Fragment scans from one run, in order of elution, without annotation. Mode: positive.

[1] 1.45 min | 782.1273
strong (>30%): 144.082
medium (5-30%): 623.031 622.029 161.109 145.085

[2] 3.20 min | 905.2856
strong (>30%): 905.283
medium (5-30%): 903.277
weak (<5%): 334.107 179.121

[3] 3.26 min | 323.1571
strong (>30%): 164.071 136.076
medium (5-30%): 204.138 182.082 165.075 124.076
weak (<5%): 222.149

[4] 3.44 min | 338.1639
strong (>30%): 336.191 305.141 290.182 287.130 238.143 218.154 174.093 148.075 136.078 107.050

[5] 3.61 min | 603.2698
strong (>30%): 415.167 263.082 245.071
medium (5-30%): 433.173 419.165 416.172 281.089 264.087 246.076 227.059

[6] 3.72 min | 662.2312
strong (>30%): 295.097
medium (5-30%): 313.108 296.100 267.102
weak (<5%): 268.106

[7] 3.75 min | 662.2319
strong (>30%): 295.097
medium (5-30%): 313.108 296.100 267.103
weak (<5%): 268.106

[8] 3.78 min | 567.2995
strong (>30%): 567.298
medium (5-30%): 565.294 564.790 564.288 133.086
weak (<5%): 565.798 393.208 387.083 137.059 89.061

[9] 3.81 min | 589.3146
strong (>30%): 589.312
medium (5-30%): 587.306 586.805 586.302 133.087 89.060
weak (<5%): 564.292 349.188 305.156 111.046

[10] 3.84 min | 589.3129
strong (>30%): 589.312
medium (5-30%): 587.311 586.803 586.305 133.087 89.062
weak (<5%): 587.809 393.212 177.112 155.071

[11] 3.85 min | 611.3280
strong (>30%): 611.325
medium (5-30%): 609.321 608.816 608.315 133.086 89.061
weak (<5%): 609.820 586.306 305.157 177.114

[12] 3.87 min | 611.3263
strong (>30%): 611.324
medium (5-30%): 609.317 608.819 608.318 133.086
weak (<5%): 609.820 586.305 437.237 393.211 89.061

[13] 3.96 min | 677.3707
strong (>30%): 677.364
medium (5-30%): 675.360 674.859 674.356
weak (<5%): 675.860 437.237 349.182 305.157 133.085 89.060

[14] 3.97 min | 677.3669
strong (>30%): 677.364
medium (5-30%): 675.359 674.857 674.357 133.087
weak (<5%): 675.859 481.263 437.237 305.157 89.060

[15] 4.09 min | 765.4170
strong (>30%): 765.416
medium (5-30%): 762.911 762.406 133.086
weak (<5%): 763.917 763.408 481.263 437.242 177.113 89.060

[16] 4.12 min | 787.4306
strong (>30%): 787.431
medium (5-30%): 784.926 784.426 133.087
weak (<5%): 785.429 525.290 481.263 349.183 243.122 89.059

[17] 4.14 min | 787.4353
strong (>30%): 787.429
medium (5-30%): 785.424 784.924 784.418 177.113 133.087 89.061
weak (<5%): 525.283 481.264 137.060

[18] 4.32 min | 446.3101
strong (>30%): 160.097 136.062
medium (5-30%): 446.314 332.208 314.196 161.099 142.087 137.046 130.085 109.101

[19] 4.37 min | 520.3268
strong (>30%): 520.328
medium (5-30%): 518.310
weak (<5%): 518.240 517.301 457.143 420.274 280.167 156.078 144.080 123.079

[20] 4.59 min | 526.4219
strong (>30%): 526.422 331.083
medium (5-30%): 524.404 332.088 315.050 199.181
weak (<5%): 467.384 114.093

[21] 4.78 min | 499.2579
strong (>30%): 305.127 287.117 269.107
medium (5-30%): 499.259 331.082 323.138 306.132 270.111 267.122 251.096

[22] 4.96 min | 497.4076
strong (>30%): 497.406
medium (5-30%): 435.340 434.332 410.334 406.345 295.151 250.175 237.109 135.117 123.042

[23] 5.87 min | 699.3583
strong (>30%): 699.357
medium (5-30%): 537.297 437.189 237.111 137.057
weak (<5%): 381.199 311.157 221.114 209.077 123.042

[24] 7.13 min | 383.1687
strong (>30%): 373.223 355.218 237.111 181.084 173.131 147.118 137.058 123.042 107.086 105.069

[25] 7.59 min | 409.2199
strong (>30%): 407.204 349.164 237.114 223.094 217.158 205.159 203.145 195.099 179.069 123.040

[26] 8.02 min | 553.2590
strong (>30%): 553.258
medium (5-30%): 551.268 237.111 209.079 193.084
weak (<5%): 324.116 311.139 235.127 197.079 123.040

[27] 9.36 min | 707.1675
strong (>30%): 707.170
medium (5-30%): 237.111 123.044
weak (<5%): 705.387 385.182 329.154 311.143 251.127 181.086 179.069

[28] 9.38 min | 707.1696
strong (>30%): 707.170
medium (5-30%): 369.188 295.144 271.118 255.116 237.108 197.080 193.084 179.068 123.042

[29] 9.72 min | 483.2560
strong (>30%): 483.254 481.241 295.151 237.111 235.131 195.099 193.083 181.084 123.042
medium (5-30%): 251.126

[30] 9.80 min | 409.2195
strong (>30%): 409.216 237.110 223.094 179.067 123.042
medium (5-30%): 407.235 407.210 351.182 195.100 193.083

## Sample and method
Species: Rhinoceros unicornis
MS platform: maXis
Preparation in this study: Fecal samples extracted with standard methanol extraction; Bruker maXis Impact QTOF, C18 reversed-phase UHPLC, positive polarity LC-MS/MS.
Study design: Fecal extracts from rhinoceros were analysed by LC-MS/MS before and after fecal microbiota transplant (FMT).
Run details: material: feces; method: maXis C18 UHPLC positive; extract: methanol
Study: SD Zoo - Rhino FMT - Maxis
